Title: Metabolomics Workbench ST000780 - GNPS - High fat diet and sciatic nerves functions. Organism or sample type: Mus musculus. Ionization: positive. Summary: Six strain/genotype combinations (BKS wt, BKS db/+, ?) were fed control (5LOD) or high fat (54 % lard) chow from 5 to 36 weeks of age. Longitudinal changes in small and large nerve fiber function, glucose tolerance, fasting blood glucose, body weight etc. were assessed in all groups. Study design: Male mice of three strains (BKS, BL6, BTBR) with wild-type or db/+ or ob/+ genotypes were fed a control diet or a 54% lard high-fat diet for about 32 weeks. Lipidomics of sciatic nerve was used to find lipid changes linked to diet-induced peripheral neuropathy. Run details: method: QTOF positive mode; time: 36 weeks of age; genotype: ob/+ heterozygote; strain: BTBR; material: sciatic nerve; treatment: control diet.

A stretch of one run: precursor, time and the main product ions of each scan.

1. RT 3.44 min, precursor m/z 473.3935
top (above 60% of base peak):
88.0765,473.3941
high (25-60%):
195.0358,279.0955
mid (5-25%):
59.0664,70.0664,116.9678,173.1319,195.0507,201.0414,237.0851,353.2273,413.2500,413.2592

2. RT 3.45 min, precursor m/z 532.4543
top (above 60% of base peak):
532.4569
high (25-60%):
100.1129
mid (5-25%):
83.0873,119.0844,120.0887,489.2920
low (below 5%):
55.0578,195.0337,323.2278,435.3720,472.2943,472.3174,472.3480

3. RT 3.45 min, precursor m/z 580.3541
top (above 60% of base peak):
195.0363
mid (5-25%):
116.9682,395.3430,580.3479
low (below 5%):
134.9766,152.9894,184.0725,488.3328

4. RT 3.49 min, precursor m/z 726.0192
top (above 60% of base peak):
726.0171
mid (5-25%):
89.0606,665.7484,717.5410,723.4487
low (below 5%):
90.1157,133.0945,155.0982,177.1087,195.0423,666.5243,717.5032

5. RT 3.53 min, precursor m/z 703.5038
top (above 60% of base peak):
703.5097
mid (5-25%):
184.0720,643.2916,694.9904
low (below 5%):
133.0862,353.2344,399.8128,504.3335,643.1976,643.2495,643.3201,661.3293,662.2787,662.3115

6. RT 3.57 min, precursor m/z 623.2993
top (above 60% of base peak):
623.2977
mid (5-25%):
59.0649,371.0568,525.3715,528.2086,561.2730
low (below 5%):
359.0963,428.3825,429.1189,455.2305,471.2394,558.2428,563.2321,563.2478

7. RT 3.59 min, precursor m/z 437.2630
top (above 60% of base peak):
59.0627,195.0360,256.9623
high (25-60%):
274.9692,377.0602
mid (5-25%):
243.0803,276.1631,304.8987,314.9836,377.3645,389.2204,402.2413,402.3297,419.3518

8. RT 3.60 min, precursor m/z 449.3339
top (above 60% of base peak):
342.3093,432.3381
high (25-60%):
59.0622,195.0354,414.3201,414.3383,449.3338
mid (5-25%):
116.9679,129.0558,254.9941,341.3008,346.9122,396.3162,431.0312

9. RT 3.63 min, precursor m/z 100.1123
top (above 60% of base peak):
55.0573,83.0874
high (25-60%):
100.1144
low (below 5%):
53.0421

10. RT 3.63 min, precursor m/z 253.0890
top (above 60% of base peak):
116.9684,195.0365
high (25-60%):
59.0631
mid (5-25%):
134.9783,253.0876
low (below 5%):
88.9380,114.9545,152.9898

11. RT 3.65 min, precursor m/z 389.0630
top (above 60% of base peak):
195.0362
high (25-60%):
116.9682
mid (5-25%):
371.0544,389.0631
low (below 5%):
134.9789,296.3304

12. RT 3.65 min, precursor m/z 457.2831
top (above 60% of base peak):
323.2261,457.2834
mid (5-25%):
341.2385,397.2626
low (below 5%):
396.9943,439.2743

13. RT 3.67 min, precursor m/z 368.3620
top (above 60% of base peak):
59.0630,368.3604
mid (5-25%):
149.0237,293.2825,309.2770,310.3101,333.1945,351.2117
low (below 5%):
221.0747

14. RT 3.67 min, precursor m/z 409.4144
top (above 60% of base peak):
100.1132
high (25-60%):
149.0232,150.0261,167.0342,409.4132
mid (5-25%):
83.0883,83.1009,168.0416,195.0360,279.9581,280.1624,392.2822,392.2952,392.3042

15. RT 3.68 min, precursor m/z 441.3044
top (above 60% of base peak):
441.3046
high (25-60%):
175.0463,382.2949,383.3037
mid (5-25%):
321.2034,383.3233,423.2990
low (below 5%):
59.0620,133.0328,153.0054,157.0360,307.2445,381.3022,424.2505

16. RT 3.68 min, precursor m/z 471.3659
top (above 60% of base peak):
187.0966
high (25-60%):
361.0956,394.2625
mid (5-25%):
57.0356,335.1494

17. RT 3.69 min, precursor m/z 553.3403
top (above 60% of base peak):
195.0349
mid (5-25%):
116.9676,184.0764
low (below 5%):
185.0802,381.2856

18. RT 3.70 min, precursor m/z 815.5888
top (above 60% of base peak):
457.2828,815.5887
high (25-60%):
323.2255,755.5681
mid (5-25%):
397.2611,415.2729,663.5174,681.5300
low (below 5%):
341.2375

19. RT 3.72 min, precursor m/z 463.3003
top (above 60% of base peak):
381.2970
high (25-60%):
403.2824,463.3007
mid (5-25%):
329.2360,342.0179,446.1251
low (below 5%):
104.9916

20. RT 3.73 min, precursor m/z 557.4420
top (above 60% of base peak):
378.2883,557.4417
mid (5-25%):
245.1587,323.2258,415.2727
low (below 5%):
131.0036,223.0480,341.2339,341.3069,397.2568

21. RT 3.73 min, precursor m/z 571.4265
top (above 60% of base peak):
571.4288
high (25-60%):
562.9166
mid (5-25%):
89.0625,133.0872
low (below 5%):
57.0777,127.1583,155.1000,177.1082,177.1185,265.1637,327.1709,371.2305,372.2141,446.0223

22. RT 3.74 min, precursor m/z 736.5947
top (above 60% of base peak):
360.3180,378.2885,557.4409
high (25-60%):
341.3037,342.3079,343.3083,359.3149,361.3203,376.3404,377.3435,378.3462
mid (5-25%):
267.2686,268.2708,736.5952

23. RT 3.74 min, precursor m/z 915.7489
top (above 60% of base peak):
557.4404
high (25-60%):
378.2878,736.5938
low (below 5%):
557.9409,915.7423

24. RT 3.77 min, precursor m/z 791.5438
top (above 60% of base peak):
791.5430
high (25-60%):
755.5661
mid (5-25%):
323.2263,397.2615,415.2734,433.2391,663.5237,681.5309
low (below 5%):
341.2364,381.2961,489.3093,606.5502

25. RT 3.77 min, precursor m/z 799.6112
top (above 60% of base peak):
441.3062,739.5936
high (25-60%):
665.5518,799.6121
mid (5-25%):
175.0479,399.2950,440.9795,647.5545
low (below 5%):
307.2498,323.2200,355.8816,423.2827,721.5695,726.2651

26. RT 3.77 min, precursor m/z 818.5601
top (above 60% of base peak):
460.2573,818.5618
mid (5-25%):
323.2255,397.2608,755.5641
low (below 5%):
341.2358,415.2667,459.2921,478.2652,663.5198,681.5261,756.5627

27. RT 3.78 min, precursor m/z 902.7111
top (above 60% of base peak):
723.5691
high (25-60%):
690.5677,691.5712,723.0657,902.7104
mid (5-25%):
323.2251,397.2550,415.2773,460.2555,542.6792,663.5225,682.5281,755.5609,756.5735

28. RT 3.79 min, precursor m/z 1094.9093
top (above 60% of base peak):
557.4416
high (25-60%):
378.2888,736.5955
mid (5-25%):
557.9448,915.7517
low (below 5%):
359.3157,360.3142,376.3409,377.3463,737.0946

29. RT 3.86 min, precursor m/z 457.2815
top (above 60% of base peak):
323.2260,457.2826
mid (5-25%):
341.2372,397.2631

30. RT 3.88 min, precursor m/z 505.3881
top (above 60% of base peak):
505.3882
high (25-60%):
496.8791
mid (5-25%):
89.0616,133.0867,177.1140,195.0345,221.1384,362.2222
low (below 5%):
265.1654,353.2179,370.7368,470.3696,488.3610,503.3021
